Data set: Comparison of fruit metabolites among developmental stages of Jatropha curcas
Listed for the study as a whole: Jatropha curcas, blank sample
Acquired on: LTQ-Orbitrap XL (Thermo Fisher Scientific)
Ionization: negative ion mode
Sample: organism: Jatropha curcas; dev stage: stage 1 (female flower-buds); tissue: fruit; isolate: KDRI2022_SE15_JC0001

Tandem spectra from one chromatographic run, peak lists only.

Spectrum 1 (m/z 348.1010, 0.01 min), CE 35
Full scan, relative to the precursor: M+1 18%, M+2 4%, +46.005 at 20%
|mz|Intensity|
|---|---|
|207.075|100|
|304.045|81|

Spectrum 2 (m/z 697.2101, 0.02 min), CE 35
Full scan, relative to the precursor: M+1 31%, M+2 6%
|mz|Intensity|
|---|---|
|207.154|39|
|304.171|27|
|314.349|1|
|331.267|2|
|347.844|100|
|388.053|7|
|417.386|2|
|460.089|3|
|475.362|3|
|483.015|2|
|494.441|2|
|522.142|2|
|538.350|4|
|541.011|2|
|585.031|3|
|592.965|18|
|619.012|12|
|622.839|1|
|638.764|2|
|653.139|4|

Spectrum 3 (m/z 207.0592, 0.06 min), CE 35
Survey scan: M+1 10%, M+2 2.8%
|mz|Intensity|
|---|---|
|72.048|1|
|74.022|39|
|133.893|3|
|161.146|9|
|163.056|34|
|173.180|100|
|189.083|6|

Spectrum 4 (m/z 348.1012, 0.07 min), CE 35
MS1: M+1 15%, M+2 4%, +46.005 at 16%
|mz|Intensity|
|---|---|
|207.065|100|
|304.062|81|

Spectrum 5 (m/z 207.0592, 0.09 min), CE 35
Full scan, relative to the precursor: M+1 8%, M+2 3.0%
|mz|Intensity|
|---|---|
|74.073|43|
|84.071|2|
|134.155|2|
|161.093|7|
|163.109|40|
|173.163|100|
|189.125|8|

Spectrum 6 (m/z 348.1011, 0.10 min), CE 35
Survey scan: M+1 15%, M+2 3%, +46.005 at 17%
|mz|Intensity|
|---|---|
|207.040|100|
|304.075|83|

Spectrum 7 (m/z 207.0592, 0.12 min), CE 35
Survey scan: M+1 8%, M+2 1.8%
|mz|Intensity|
|---|---|
|74.097|33|
|84.119|2|
|134.042|2|
|161.032|5|
|161.972|1|
|163.058|33|
|164.105|1|
|173.135|100|
|180.118|1|
|189.028|10|

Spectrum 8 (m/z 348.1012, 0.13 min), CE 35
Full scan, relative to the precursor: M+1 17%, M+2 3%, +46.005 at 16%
|mz|Intensity|
|---|---|
|207.049|100|
|304.057|79|

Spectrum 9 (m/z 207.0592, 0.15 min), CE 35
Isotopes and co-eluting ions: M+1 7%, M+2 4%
|mz|Intensity|
|---|---|
|72.006|4|
|74.060|40|
|134.127|5|
|161.108|10|
|162.957|34|
|164.057|2|
|173.057|100|
|180.150|1|
|189.068|7|

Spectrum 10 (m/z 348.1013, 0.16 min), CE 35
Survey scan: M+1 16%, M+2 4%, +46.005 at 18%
|mz|Intensity|
|---|---|
|207.066|100|
|304.038|84|

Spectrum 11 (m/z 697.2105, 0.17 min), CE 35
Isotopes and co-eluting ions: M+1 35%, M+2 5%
|mz|Intensity|
|---|---|
|207.200|32|
|270.254|2|
|286.753|5|
|303.761|10|
|346.306|2|
|347.983|100|
|388.037|3|
|478.305|2|
|515.254|2|
|537.780|7|
|575.018|3|
|578.502|3|
|579.135|2|
|593.087|6|
|604.508|2|
|618.888|6|
|620.490|2|
|625.188|3|
|650.451|3|
|652.922|8|
|661.467|2|
|663.042|4|

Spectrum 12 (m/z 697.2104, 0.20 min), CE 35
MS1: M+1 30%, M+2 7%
|mz|Intensity|
|---|---|
|207.120|40|
|272.104|3|
|287.056|3|
|303.968|46|
|347.206|31|
|347.878|100|
|375.304|3|
|458.482|6|
|493.574|2|
|518.983|5|
|537.166|3|
|537.976|3|
|541.236|5|
|592.940|14|
|619.116|13|
|629.238|4|
|638.383|6|
|639.025|8|
|651.026|5|
|653.067|9|
|664.841|3|
|676.959|3|

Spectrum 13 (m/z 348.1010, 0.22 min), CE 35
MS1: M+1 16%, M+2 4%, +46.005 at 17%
|mz|Intensity|
|---|---|
|207.085|100|
|304.126|82|

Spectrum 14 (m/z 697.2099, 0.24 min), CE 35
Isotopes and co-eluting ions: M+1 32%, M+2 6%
|mz|Intensity|
|---|---|
|207.087|67|
|303.984|19|
|347.184|7|
|347.999|100|
|436.496|2|
|443.179|4|
|460.234|3|
|464.361|3|
|494.303|3|
|515.284|7|
|537.980|6|
|539.253|4|
|541.292|4|
|564.069|2|
|575.068|2|
|593.039|13|
|618.990|8|
|637.343|4|
|652.401|5|
|653.003|7|
|661.194|3|
|687.501|6|

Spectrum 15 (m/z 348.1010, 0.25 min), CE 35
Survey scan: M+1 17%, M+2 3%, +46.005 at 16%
|mz|Intensity|
|---|---|
|207.137|100|
|304.193|81|

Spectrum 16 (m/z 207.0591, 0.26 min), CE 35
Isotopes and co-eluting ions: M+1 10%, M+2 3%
|mz|Intensity|
|---|---|
|72.066|2|
|74.070|38|
|100.054|2|
|134.053|3|
|160.936|10|
|163.075|46|
|173.138|100|
|189.114|9|

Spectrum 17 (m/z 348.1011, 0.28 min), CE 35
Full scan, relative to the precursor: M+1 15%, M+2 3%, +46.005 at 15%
|mz|Intensity|
|---|---|
|207.059|100|
|304.086|84|

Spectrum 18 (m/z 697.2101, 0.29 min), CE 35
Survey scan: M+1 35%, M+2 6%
|mz|Intensity|
|---|---|
|207.082|56|
|286.093|3|
|304.203|36|
|347.402|28|
|348.030|100|
|407.972|2|
|426.469|3|
|462.345|2|
|494.141|5|
|504.096|5|
|509.840|3|
|527.360|3|
|538.000|4|
|550.427|2|
|581.925|2|
|592.440|4|
|593.203|13|
|638.338|4|
|650.185|3|
|650.810|3|
|652.764|7|
|673.753|2|

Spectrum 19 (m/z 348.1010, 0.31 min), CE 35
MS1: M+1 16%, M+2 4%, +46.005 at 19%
|mz|Intensity|
|---|---|
|207.084|100|
|304.024|80|

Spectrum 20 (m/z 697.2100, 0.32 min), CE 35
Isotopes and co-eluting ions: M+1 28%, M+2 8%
|mz|Intensity|
|---|---|
|207.068|45|
|244.291|3|
|304.209|73|
|322.154|3|
|344.292|2|
|347.820|100|
|359.094|2|
|381.241|3|
|422.754|3|
|423.501|3|
|465.112|6|
|504.311|3|
|509.102|5|
|515.394|3|
|538.062|2|
|582.040|6|
|593.029|9|
|618.971|6|
|650.233|4|
|650.915|3|
|653.067|6|
|673.409|3|

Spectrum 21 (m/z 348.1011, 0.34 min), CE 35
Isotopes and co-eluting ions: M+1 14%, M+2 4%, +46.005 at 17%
|mz|Intensity|
|---|---|
|207.057|100|
|304.051|84|

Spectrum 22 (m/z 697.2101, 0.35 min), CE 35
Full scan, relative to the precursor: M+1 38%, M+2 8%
|mz|Intensity|
|---|---|
|207.041|69|
|216.972|4|
|270.261|4|
|302.784|3|
|304.089|44|
|347.791|100|
|493.806|3|
|515.202|6|
|537.798|5|
|541.089|3|
|558.890|3|
|574.832|5|
|581.978|3|
|592.811|12|
|608.599|2|
|619.143|3|
|621.550|4|
|629.110|3|
|638.854|4|
|652.864|5|
|674.647|7|
|678.636|6|

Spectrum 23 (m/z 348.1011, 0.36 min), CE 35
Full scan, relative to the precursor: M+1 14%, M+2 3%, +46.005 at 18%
|mz|Intensity|
|---|---|
|207.038|100|
|304.044|81|

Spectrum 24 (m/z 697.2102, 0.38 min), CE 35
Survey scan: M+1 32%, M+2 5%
|mz|Intensity|
|---|---|
|207.108|38|
|285.802|4|
|304.138|47|
|322.316|1|
|347.335|31|
|348.095|100|
|430.655|2|
|515.264|5|
|536.980|4|
|538.068|6|
|541.441|1|
|550.914|1|
|593.224|6|
|594.828|1|
|612.636|4|
|619.044|3|
|638.417|2|
|639.861|2|
|650.784|3|
|652.865|13|
|663.362|2|
|679.536|2|

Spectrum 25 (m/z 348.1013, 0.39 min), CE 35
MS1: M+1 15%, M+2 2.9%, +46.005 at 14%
|mz|Intensity|
|---|---|
|207.088|100|
|304.065|81|

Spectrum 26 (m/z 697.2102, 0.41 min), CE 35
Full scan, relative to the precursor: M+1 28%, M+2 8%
|mz|Intensity|
|---|---|
|207.064|29|
|304.178|31|
|346.965|10|
|347.869|100|
|464.021|2|
|470.807|4|
|503.975|7|
|506.430|4|
|549.075|2|
|580.692|2|
|582.319|3|
|592.472|5|
|593.091|3|
|619.182|5|
|622.140|2|
|638.745|4|

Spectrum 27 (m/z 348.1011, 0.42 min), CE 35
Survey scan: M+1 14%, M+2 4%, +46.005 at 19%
|mz|Intensity|
|---|---|
|207.067|100|
|304.027|83|

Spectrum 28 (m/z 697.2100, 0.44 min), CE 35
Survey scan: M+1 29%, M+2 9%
|mz|Intensity|
|---|---|
|207.029|28|
|304.106|34|
|319.093|3|
|347.288|13|
|347.925|100|
|463.811|4|
|476.995|1|
|478.133|1|
|510.817|2|
|541.414|1|
|559.159|1|
|564.076|3|
|574.956|4|
|582.745|4|
|593.109|14|
|619.074|10|
|635.880|1|
|638.742|4|
|650.969|5|
|652.525|3|
|653.193|3|
|669.838|2|

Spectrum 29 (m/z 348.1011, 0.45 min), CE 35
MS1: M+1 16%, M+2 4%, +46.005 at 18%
|mz|Intensity|
|---|---|
|207.063|100|
|304.096|79|

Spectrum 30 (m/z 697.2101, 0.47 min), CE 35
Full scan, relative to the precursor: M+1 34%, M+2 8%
|mz|Intensity|
|---|---|
|207.089|48|
|237.201|3|
|287.330|2|
|304.092|27|
|346.760|6|
|347.920|100|
|445.263|3|
|459.745|2|
|504.309|3|
|538.082|3|
|562.180|5|
|593.188|12|
|619.273|6|
|624.605|1|
|638.721|3|
|650.776|2|

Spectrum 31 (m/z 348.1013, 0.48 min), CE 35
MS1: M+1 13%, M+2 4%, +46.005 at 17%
|mz|Intensity|
|---|---|
|207.096|100|
|304.068|81|

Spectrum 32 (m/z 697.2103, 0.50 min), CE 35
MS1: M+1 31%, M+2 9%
|mz|Intensity|
|---|---|
|207.095|30|
|270.157|2|
|303.354|2|
|304.138|40|
|325.809|2|
|347.967|100|
|439.421|2|
|477.970|2|
|494.267|5|
|504.179|2|
|541.143|9|
|582.056|3|
|592.957|13|
|618.751|10|
|678.768|5|

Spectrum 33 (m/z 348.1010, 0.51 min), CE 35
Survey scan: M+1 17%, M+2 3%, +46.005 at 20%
|mz|Intensity|
|---|---|
|207.059|100|
|304.057|90|

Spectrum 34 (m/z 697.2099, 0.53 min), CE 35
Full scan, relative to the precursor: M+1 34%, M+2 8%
|mz|Intensity|
|---|---|
|207.110|45|
|270.232|1|
|304.044|38|
|347.911|100|
|402.656|1|
|485.792|2|
|493.773|6|
|514.789|2|
|541.123|2|
|578.965|1|
|593.046|12|
|601.292|2|
|609.313|3|
|619.087|11|
|638.946|2|
|652.394|5|
|679.776|2|

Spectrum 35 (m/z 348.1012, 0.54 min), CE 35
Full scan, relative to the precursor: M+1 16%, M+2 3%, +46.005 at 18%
|mz|Intensity|
|---|---|
|207.063|100|
|270.075|1|
|304.034|80|

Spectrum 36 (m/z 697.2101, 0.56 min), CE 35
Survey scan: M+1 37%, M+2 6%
|mz|Intensity|
|---|---|
|207.155|41|
|257.007|2|
|270.231|1|
|303.995|26|
|346.675|2|
|347.883|100|
|348.937|1|
|480.661|1|
|494.458|3|
|521.258|2|
|541.120|1|
|574.856|1|
|592.989|8|
|606.778|2|
|618.802|7|
|620.522|1|
|638.637|2|
|653.128|11|
|663.410|2|
|678.684|2|

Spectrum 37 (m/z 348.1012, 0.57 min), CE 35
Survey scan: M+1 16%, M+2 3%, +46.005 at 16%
|mz|Intensity|
|---|---|
|207.085|100|
|304.072|88|

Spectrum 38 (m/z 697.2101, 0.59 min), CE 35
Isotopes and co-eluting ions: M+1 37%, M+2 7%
|mz|Intensity|
|---|---|
|207.114|52|
|233.225|3|
|285.820|1|
|304.032|37|
|347.864|100|
|371.217|2|
|494.049|2|
|537.410|1|
|538.469|3|
|540.541|2|
|541.292|2|
|592.982|12|
|609.239|1|
|619.153|9|
|622.513|1|
|638.765|2|
|650.688|5|
|652.999|7|
|678.653|1|

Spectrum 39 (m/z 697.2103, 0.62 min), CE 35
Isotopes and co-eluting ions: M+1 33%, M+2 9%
|mz|Intensity|
|---|---|
|207.034|50|
|216.227|3|
|270.307|3|
|287.249|7|
|304.058|67|
|330.869|4|
|347.332|39|
|347.991|100|
|416.297|2|
|425.098|2|
|481.161|2|
|515.185|5|
|558.972|2|
|580.579|4|
|582.229|4|
|592.917|22|
|605.006|3|
|619.043|13|
|638.292|2|
|650.216|3|
|651.107|5|
|653.038|8|

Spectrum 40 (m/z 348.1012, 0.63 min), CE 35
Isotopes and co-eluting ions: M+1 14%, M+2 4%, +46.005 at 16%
|mz|Intensity|
|---|---|
|207.034|100|
|304.046|84|

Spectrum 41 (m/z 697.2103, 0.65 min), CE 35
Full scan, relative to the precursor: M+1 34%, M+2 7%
|mz|Intensity|
|---|---|
|207.138|44|
|283.896|5|
|304.027|31|
|347.256|29|
|347.951|100|
|375.118|1|
|404.925|3|
|433.979|1|
|460.314|1|
|512.020|2|
|538.247|4|
|541.083|2|
|582.075|2|
|593.158|3|
|617.757|1|
|619.068|2|
|638.921|6|
|678.969|3|

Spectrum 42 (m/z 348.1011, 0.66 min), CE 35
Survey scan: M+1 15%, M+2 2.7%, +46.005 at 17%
|mz|Intensity|
|---|---|
|207.080|100|
|304.047|83|

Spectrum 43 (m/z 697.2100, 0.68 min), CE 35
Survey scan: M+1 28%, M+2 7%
|mz|Intensity|
|---|---|
|207.125|30|
|285.951|2|
|304.153|34|
|314.043|2|
|347.831|100|
|348.694|2|
|365.190|2|
|459.919|2|
|464.187|2|
|494.232|6|
|517.376|4|
|537.965|5|
|548.197|2|
|556.202|2|
|574.892|2|
|581.665|2|
|593.231|10|
|599.130|2|
|611.906|7|
|638.610|3|
|673.933|3|
|678.975|2|

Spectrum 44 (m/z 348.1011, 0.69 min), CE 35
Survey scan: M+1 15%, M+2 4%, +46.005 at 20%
|mz|Intensity|
|---|---|
|207.049|100|
|304.065|84|

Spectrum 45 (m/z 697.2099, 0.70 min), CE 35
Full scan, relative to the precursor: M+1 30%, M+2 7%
|mz|Intensity|
|---|---|
|207.046|32|
|304.039|25|
|347.886|100|
|349.167|3|
|452.775|3|
|515.270|2|
|537.720|5|
|540.955|1|
|545.938|2|
|560.852|2|
|575.059|7|
|582.240|2|
|593.066|6|
|618.800|11|
|638.921|9|
|650.758|2|
|653.494|4|
|663.270|3|

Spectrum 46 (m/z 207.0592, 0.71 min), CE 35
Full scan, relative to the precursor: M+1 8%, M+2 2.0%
|mz|Intensity|
|---|---|
|72.036|2|
|74.007|51|
|119.026|1|
|158.973|1|
|161.194|18|
|163.049|45|
|173.087|100|
|189.126|10|

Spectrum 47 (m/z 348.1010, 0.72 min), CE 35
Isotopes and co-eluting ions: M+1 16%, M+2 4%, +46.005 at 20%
|mz|Intensity|
|---|---|
|207.094|100|
|304.062|83|

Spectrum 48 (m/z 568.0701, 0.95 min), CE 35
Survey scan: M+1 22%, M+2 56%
|mz|Intensity|
|---|---|
|207.110|53|
|218.968|8|
|304.006|34|
|347.244|12|
|347.957|100|
|482.588|1|
|487.665|1|
|522.577|2|
|549.810|3|

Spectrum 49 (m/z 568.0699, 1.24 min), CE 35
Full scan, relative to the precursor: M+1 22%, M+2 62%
|mz|Intensity|
|---|---|
|161.012|1|
|207.125|57|
|218.954|6|
|304.104|31|
|341.675|1|
|348.037|100|
|393.461|1|
|448.010|1|
|454.127|2|
|509.530|1|
|521.956|3|
|523.420|1|

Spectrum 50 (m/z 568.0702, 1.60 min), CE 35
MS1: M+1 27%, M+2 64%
|mz|Intensity|
|---|---|
|207.103|34|
|218.908|11|
|304.089|29|
|348.079|100|
|348.840|1|
|484.302|1|
|488.042|3|
|521.840|1|
|550.265|1|

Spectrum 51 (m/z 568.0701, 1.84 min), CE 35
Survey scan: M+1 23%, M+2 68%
|mz|Intensity|
|---|---|
|207.050|46|
|219.126|4|
|304.065|27|
|347.745|100|
|521.692|1|

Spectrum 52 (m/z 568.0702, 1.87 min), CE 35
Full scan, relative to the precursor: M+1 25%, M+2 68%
|mz|Intensity|
|---|---|
|207.115|46|
|218.964|6|
|304.095|33|
|323.310|1|
|330.276|1|
|347.154|7|
|347.948|100|
|372.837|1|
|523.457|1|
|544.932|2|
|550.200|2|

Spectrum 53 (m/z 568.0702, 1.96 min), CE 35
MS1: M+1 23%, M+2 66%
|mz|Intensity|
|---|---|
|207.096|34|
|218.967|2|
|288.995|2|
|304.092|24|
|347.805|100|
|488.898|2|
|509.747|2|
|514.678|2|

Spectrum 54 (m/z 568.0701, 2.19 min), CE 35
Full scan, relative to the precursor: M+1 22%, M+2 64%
|mz|Intensity|
|---|---|
|161.006|1|
|207.082|53|
|288.999|1|
|304.146|48|
|347.382|26|
|347.991|100|
|348.815|2|
|378.240|1|
|488.202|1|
|550.013|2|

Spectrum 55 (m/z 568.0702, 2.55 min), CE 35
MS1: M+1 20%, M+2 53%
|mz|Intensity|
|---|---|
|207.071|38|
|218.989|4|
|304.178|24|
|347.753|100|
|348.803|1|
|509.930|2|

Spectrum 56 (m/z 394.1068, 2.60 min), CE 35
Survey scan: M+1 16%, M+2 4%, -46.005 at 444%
|mz|Intensity|
|---|---|
|261.141|19|
|312.932|43|
|348.117|100|
|350.687|22|
|375.697|26|
|379.926|31|

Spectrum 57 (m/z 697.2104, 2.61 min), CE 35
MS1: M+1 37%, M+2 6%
|mz|Intensity|
|---|---|
|207.118|75|
|216.105|6|
|270.247|7|
|287.170|4|
|304.078|57|
|347.401|40|
|348.023|100|
|428.923|6|
|459.996|7|
|472.395|4|
|498.344|3|
|515.385|9|
|537.926|5|
|556.176|7|
|575.101|5|
|592.253|7|
|592.890|27|
|619.139|15|
|637.160|3|
|650.637|14|
|653.079|7|
|679.258|4|

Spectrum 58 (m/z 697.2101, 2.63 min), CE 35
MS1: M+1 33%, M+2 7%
|mz|Intensity|
|---|---|
|207.151|44|
|283.788|4|
|288.870|3|
|304.092|41|
|344.900|6|
|347.920|100|
|348.857|2|
|469.948|2|
|532.653|2|
|556.216|2|
|574.999|6|
|581.047|3|
|593.015|10|
|608.959|2|
|618.230|2|
|619.192|9|
|653.054|15|
|663.195|3|
|686.928|6|

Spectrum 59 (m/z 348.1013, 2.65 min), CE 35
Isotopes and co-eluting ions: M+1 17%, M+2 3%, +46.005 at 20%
|mz|Intensity|
|---|---|
|207.123|100|
|304.029|86|

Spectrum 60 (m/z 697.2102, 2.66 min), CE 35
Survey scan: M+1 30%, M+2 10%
|mz|Intensity|
|---|---|
|207.012|31|
|304.365|9|
|322.377|2|
|347.879|100|
|424.872|2|
|459.850|3|
|469.404|2|
|474.809|3|
|477.086|3|
|497.812|3|
|515.193|3|
|537.930|8|
|547.932|5|
|584.752|2|
|592.918|20|
|593.624|3|
|594.423|2|
|619.146|9|
|639.122|3|
|650.846|6|
|653.023|6|
|654.173|2|

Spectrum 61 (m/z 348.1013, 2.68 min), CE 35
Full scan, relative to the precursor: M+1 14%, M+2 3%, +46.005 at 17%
|mz|Intensity|
|---|---|
|207.060|100|
|304.043|89|

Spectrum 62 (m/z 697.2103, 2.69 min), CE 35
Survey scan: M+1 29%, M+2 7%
|mz|Intensity|
|---|---|
|207.175|26|
|252.888|1|
|270.296|2|
|304.230|23|
|330.094|2|
|347.947|100|
|463.786|3|
|472.224|5|
|478.199|5|
|504.473|2|
|538.060|6|
|574.722|2|
|593.196|12|
|619.019|14|
|638.768|2|
|650.656|3|
|652.852|11|

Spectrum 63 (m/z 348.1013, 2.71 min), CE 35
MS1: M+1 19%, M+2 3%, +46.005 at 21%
|mz|Intensity|
|---|---|
|207.074|100|
|304.091|82|
